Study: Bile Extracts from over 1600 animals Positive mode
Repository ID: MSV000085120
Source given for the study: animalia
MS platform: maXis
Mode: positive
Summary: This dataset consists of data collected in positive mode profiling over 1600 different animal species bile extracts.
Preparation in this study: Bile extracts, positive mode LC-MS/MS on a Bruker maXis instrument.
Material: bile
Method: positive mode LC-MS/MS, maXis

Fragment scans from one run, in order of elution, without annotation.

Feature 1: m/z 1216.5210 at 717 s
[146.982,120]
[750.451,92]
[782.552,137]
[783.561,114]
[808.386,104]
[808.589,999]
[809.588,501]
[810.584,204]
[876.564,245]
[877.576,117]

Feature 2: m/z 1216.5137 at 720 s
[749.494,83]
[750.503,73]
[782.524,76]
[808.449,79]
[808.586,999]
[809.582,402]
[810.596,113]
[876.564,166]
[877.567,89]
[944.555,70]

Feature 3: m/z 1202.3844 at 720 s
[429.076,80]
[749.469,68]
[750.508,85]
[782.558,90]
[808.428,113]
[808.579,999]
[809.459,104]
[809.576,359]
[810.587,136]
[1080.551,79]

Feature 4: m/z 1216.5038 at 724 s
[226.955,98]
[749.492,101]
[749.537,111]
[750.515,79]
[782.539,115]
[808.581,999]
[809.582,568]
[810.596,131]
[876.570,124]
[944.556,68]

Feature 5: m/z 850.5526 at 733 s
[146.979,802]
[577.526,213]
[599.501,465]
[600.502,205]
[723.492,622]
[724.503,233]
[780.550,126]
[782.567,999]
[783.572,489]
[784.569,117]

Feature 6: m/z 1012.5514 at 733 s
[146.979,162]
[226.952,57]
[625.519,161]
[626.522,64]
[749.507,298]
[750.518,135]
[808.584,999]
[809.588,516]
[810.595,124]
[876.574,59]

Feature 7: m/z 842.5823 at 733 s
[146.981,175]
[184.071,120]
[226.950,325]
[362.928,176]
[430.915,220]
[625.518,142]
[749.516,201]
[808.581,999]
[809.588,470]
[810.589,136]

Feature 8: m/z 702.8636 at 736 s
[158.964,229]
[184.070,298]
[226.950,999]
[362.927,80]
[430.914,53]

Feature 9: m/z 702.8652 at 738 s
[158.961,192]
[184.071,583]
[226.950,999]
[227.952,50]
[362.926,82]

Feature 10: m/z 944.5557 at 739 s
[146.980,557]
[226.945,92]
[603.539,182]
[625.515,406]
[626.523,102]
[749.512,346]
[750.524,184]
[808.578,999]
[809.586,463]
[810.590,147]

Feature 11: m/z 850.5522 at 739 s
[146.980,999]
[158.960,155]
[226.950,282]
[577.514,283]
[599.501,394]
[600.497,163]
[723.487,317]
[724.488,237]
[782.566,753]
[783.563,313]

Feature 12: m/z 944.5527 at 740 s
[146.980,829]
[226.951,249]
[625.506,417]
[626.514,260]
[749.505,591]
[750.514,239]
[808.426,145]
[808.580,999]
[809.582,606]
[810.575,219]

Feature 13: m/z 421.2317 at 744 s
[124.997,166]
[146.979,695]
[163.016,373]
[184.072,334]
[203.042,174]
[221.052,569]
[321.142,999]
[333.150,156]
[335.164,473]
[421.229,819]

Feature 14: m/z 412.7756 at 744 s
[163.015,111]
[184.074,61]
[319.193,216]
[337.203,999]
[338.207,191]
[339.221,159]
[355.214,190]
[357.223,65]
[359.234,125]
[360.223,96]

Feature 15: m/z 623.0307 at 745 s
[331.954,125]
[393.966,228]
[413.975,141]
[415.975,136]
[455.983,245]
[475.992,249]
[477.992,403]
[540.006,999]
[558.015,335]
[623.033,811]

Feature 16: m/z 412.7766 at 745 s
[124.999,50]
[163.016,165]
[319.197,142]
[337.204,999]
[338.210,222]
[339.220,161]
[341.221,54]
[355.214,149]
[357.223,94]
[359.244,72]

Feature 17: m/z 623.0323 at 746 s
[331.953,195]
[393.971,295]
[413.978,199]
[415.973,188]
[455.989,223]
[475.994,313]
[477.990,428]
[540.007,999]
[558.018,363]
[623.032,530]

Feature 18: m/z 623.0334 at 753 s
[393.968,234]
[413.975,131]
[415.972,148]
[455.984,197]
[475.993,220]
[477.988,295]
[540.004,999]
[541.000,141]
[558.015,293]
[623.033,904]

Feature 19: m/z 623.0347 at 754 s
[331.955,149]
[393.968,236]
[413.972,147]
[415.973,121]
[455.988,227]
[475.996,254]
[477.990,402]
[540.007,999]
[558.014,320]
[623.033,836]

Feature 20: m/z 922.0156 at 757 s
[301.071,22]
[301.142,368]
[337.276,27]
[489.141,23]
[622.031,29]
[643.972,34]
[644.007,56]
[678.004,27]
[840.813,23]
[922.014,999]

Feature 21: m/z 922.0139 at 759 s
[264.264,20]
[301.140,323]
[302.135,87]
[302.777,29]
[442.294,20]
[588.916,28]
[631.141,28]
[644.012,46]
[685.835,23]
[922.016,999]

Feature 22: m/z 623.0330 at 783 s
[331.951,146]
[393.970,237]
[413.976,179]
[415.972,149]
[455.987,187]
[475.993,242]
[477.990,394]
[540.006,999]
[558.018,306]
[623.033,895]

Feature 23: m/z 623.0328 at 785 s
[393.968,195]
[413.977,181]
[415.973,146]
[455.990,223]
[475.997,237]
[477.992,366]
[540.006,999]
[541.012,136]
[558.016,357]
[623.032,906]

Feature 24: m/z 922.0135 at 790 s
[301.066,13]
[301.140,110]
[302.118,19]
[302.144,17]
[303.141,22]
[421.235,30]
[491.143,18]
[644.015,25]
[789.997,16]
[922.015,999]

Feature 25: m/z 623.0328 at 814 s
[393.970,244]
[413.977,145]
[415.972,134]
[455.988,193]
[475.995,245]
[477.990,400]
[540.006,999]
[541.008,130]
[558.016,323]
[623.032,884]
